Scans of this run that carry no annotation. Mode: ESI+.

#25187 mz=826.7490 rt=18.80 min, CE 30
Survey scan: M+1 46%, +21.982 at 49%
88.112 = 100
184.074 = 15
378.892 = 10
382.711 = 11

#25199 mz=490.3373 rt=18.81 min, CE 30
52.831 = 15
59.060 = 19
88.112 = 100
124.644 = 16
147.583 = 13
188.032 = 13

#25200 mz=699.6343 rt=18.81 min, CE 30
238.253 = 4
250.253 = 18
251.234 = 4
251.258 = 6
252.241 = 4
268.263 = 41
269.266 = 21
278.283 = 12
279.287 = 5
286.274 = 18
287.276 = 9
296.295 = 29
297.298 = 16
314.304 = 11
315.309 = 7
413.419 = 3
645.635 = 8
662.648 = 6
663.648 = 26
680.655 = 17
681.657 = 100
682.665 = 3

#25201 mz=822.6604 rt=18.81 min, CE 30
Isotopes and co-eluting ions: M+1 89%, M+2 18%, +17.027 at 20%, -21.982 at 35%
93.069 = 73
95.087 = 62
133.101 = 67
184.075 = 74
292.889 = 66
403.305 = 65
413.206 = 78
421.793 = 71
621.481 = 100

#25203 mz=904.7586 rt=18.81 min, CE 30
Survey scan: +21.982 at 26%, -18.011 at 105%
95.085 = 98
97.101 = 40
109.102 = 49
121.101 = 40
184.074 = 100
263.204 = 37
293.212 = 86
575.499 = 43

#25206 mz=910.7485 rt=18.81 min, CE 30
184.074 = 100
300.096 = 39
374.265 = 38
522.245 = 33
745.991 = 42
748.744 = 37

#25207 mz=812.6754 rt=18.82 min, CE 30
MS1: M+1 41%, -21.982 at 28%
108.178 = 86
113.559 = 91
451.014 = 100

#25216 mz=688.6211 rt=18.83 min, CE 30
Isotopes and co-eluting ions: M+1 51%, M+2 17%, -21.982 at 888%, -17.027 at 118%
89.060 = 18
133.086 = 17
177.113 = 6
186.948 = 5
510.897 = 5
514.399 = 5
688.627 = 100

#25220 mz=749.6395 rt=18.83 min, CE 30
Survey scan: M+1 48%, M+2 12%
88.112 = 100
101.472 = 11
134.893 = 11
137.363 = 10
160.655 = 10
180.749 = 9

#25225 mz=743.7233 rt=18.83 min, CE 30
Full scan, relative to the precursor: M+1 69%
115.855 = 46
140.457 = 54
547.156 = 51
680.653 = 100

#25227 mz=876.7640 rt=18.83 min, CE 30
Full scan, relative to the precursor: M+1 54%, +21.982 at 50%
109.101 = 6
184.073 = 100
185.077 = 10
541.967 = 3
561.485 = 7
599.511 = 8

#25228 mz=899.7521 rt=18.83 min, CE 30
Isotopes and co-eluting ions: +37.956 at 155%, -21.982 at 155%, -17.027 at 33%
157.229 = 86
179.085 = 95
216.828 = 91
290.705 = 100

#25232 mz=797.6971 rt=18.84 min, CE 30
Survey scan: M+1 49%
184.073 = 100
283.995 = 81
629.795 = 77
649.397 = 61

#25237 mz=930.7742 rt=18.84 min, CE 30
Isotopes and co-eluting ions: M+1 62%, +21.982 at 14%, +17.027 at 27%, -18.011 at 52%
109.101 = 65
293.212 = 100
420.809 = 61
449.249 = 66

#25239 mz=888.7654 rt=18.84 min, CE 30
95.086 = 5
135.117 = 5
199.211 = 4
278.284 = 29
279.269 = 9
287.289 = 5
296.295 = 58
314.306 = 15
332.317 = 7
536.360 = 5
690.678 = 17
708.685 = 100
709.683 = 7
726.694 = 11
881.542 = 5

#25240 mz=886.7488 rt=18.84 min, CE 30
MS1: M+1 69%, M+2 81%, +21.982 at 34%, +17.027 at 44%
93.070 = 66
95.085 = 97
97.122 = 62
107.086 = 78
109.101 = 68
135.117 = 100
171.120 = 64
173.134 = 68
538.877 = 57
573.487 = 75

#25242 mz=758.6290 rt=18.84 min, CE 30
84.549 = 79
120.559 = 78
149.452 = 77
152.210 = 78
184.074 = 100
507.560 = 73

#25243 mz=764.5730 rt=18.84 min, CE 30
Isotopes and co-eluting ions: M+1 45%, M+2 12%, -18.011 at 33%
88.112 = 6
102.128 = 100
204.372 = 5

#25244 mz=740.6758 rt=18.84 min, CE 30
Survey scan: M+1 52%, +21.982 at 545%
135.553 = 100
242.121 = 95

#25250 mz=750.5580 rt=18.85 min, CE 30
88.112 = 100
90.228 = 3
130.972 = 3

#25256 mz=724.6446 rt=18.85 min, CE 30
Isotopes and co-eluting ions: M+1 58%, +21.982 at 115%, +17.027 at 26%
88.112 = 100
95.086 = 57
218.740 = 50
246.498 = 52

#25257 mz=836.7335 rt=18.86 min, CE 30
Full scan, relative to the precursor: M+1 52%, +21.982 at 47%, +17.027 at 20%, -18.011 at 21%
95.086 = 58
184.073 = 62
519.440 = 86
589.522 = 60
603.534 = 100

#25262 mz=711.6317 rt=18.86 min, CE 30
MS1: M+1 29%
85.065 = 68
95.086 = 71
252.297 = 52
410.335 = 93
411.336 = 100
412.340 = 93
424.353 = 89
425.355 = 100
426.354 = 58
590.523 = 58
591.527 = 92
592.535 = 93

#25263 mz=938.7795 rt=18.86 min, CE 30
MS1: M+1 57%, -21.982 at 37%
133.102 = 24
161.132 = 26
201.163 = 34
204.193 = 22
264.727 = 22
279.749 = 23
601.520 = 100

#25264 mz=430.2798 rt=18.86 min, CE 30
65.756 = 22
88.112 = 100
102.127 = 38
148.801 = 19
286.879 = 21

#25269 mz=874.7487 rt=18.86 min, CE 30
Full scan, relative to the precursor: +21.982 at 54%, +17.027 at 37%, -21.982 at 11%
112.022 = 7
120.933 = 7
184.073 = 100
185.077 = 11
432.267 = 8
589.519 = 9

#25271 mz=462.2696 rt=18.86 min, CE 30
61.101 = 15
72.363 = 17
74.096 = 17
74.742 = 16
86.426 = 16
88.112 = 100
102.128 = 49
127.322 = 17
150.671 = 19
311.491 = 17

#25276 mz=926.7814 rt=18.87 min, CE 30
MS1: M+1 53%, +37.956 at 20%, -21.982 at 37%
145.101 = 77
287.235 = 100
312.016 = 76
513.277 = 71
623.500 = 93
700.313 = 99
712.568 = 96

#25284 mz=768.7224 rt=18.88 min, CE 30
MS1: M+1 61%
88.112 = 100

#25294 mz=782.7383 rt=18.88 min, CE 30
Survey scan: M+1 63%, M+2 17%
102.127 = 100
184.073 = 8
192.850 = 6
291.977 = 6

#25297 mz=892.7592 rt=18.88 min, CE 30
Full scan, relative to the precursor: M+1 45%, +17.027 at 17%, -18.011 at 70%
95.085 = 100
107.085 = 51
109.101 = 53
121.101 = 48
123.142 = 43
184.074 = 60
230.924 = 47
550.830 = 45
563.502 = 75
567.950 = 45
599.510 = 54

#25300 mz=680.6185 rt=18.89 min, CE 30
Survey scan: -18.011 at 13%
81.070 = 41
83.085 = 30
88.112 = 64
95.086 = 63
97.101 = 27
105.070 = 41
109.101 = 73
135.117 = 36
175.148 = 36
250.252 = 37
267.212 = 48
285.222 = 61
303.232 = 100
337.271 = 45
383.351 = 39
392.186 = 31
495.273 = 38
551.325 = 43
645.586 = 39

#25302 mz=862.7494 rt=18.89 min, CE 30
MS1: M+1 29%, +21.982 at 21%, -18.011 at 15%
95.085 = 89
107.085 = 100
109.102 = 86
115.059 = 60
184.074 = 90
500.535 = 58
559.473 = 98
601.525 = 84
801.939 = 64

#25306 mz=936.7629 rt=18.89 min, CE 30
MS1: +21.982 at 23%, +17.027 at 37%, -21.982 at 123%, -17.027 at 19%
121.101 = 100
131.085 = 89
141.941 = 60
166.819 = 81
184.075 = 82
201.165 = 80
203.055 = 71
313.955 = 66

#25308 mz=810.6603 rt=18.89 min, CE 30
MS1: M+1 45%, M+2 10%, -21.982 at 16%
91.054 = 33
95.085 = 61
109.101 = 30
117.070 = 33
121.102 = 51
131.085 = 41
151.131 = 33
184.073 = 50
201.165 = 44
209.790 = 28
216.171 = 33
278.775 = 35
425.772 = 38
463.379 = 32
491.414 = 100
502.362 = 32
527.758 = 32
563.505 = 31
577.522 = 37

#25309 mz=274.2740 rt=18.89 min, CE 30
129.061 = 14
212.758 = 12
248.994 = 14
274.274 = 100

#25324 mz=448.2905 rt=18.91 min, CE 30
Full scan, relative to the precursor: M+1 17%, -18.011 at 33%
51.623 = 8
86.248 = 10
88.112 = 100
93.366 = 9
283.624 = 9
286.877 = 9

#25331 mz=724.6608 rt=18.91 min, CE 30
88.112 = 100
160.284 = 71
249.305 = 63
442.320 = 76

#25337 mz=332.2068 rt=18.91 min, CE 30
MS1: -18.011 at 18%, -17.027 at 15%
51.021 = 59
80.067 = 59
88.112 = 100
112.853 = 69

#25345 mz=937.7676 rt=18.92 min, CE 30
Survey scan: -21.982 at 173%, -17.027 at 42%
201.048 = 83
228.297 = 76
593.229 = 100

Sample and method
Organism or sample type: Caenorhabditis elegans
MS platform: Thermo Orbitrap ID-X Tribrid
Medium: NGM plates with OP50, 51 mM NaCl
Method: positive mode lipidomics, C18
Time: day 1 adult
Genotype: wild type
Material: whole worms (day 1 adults)
Sample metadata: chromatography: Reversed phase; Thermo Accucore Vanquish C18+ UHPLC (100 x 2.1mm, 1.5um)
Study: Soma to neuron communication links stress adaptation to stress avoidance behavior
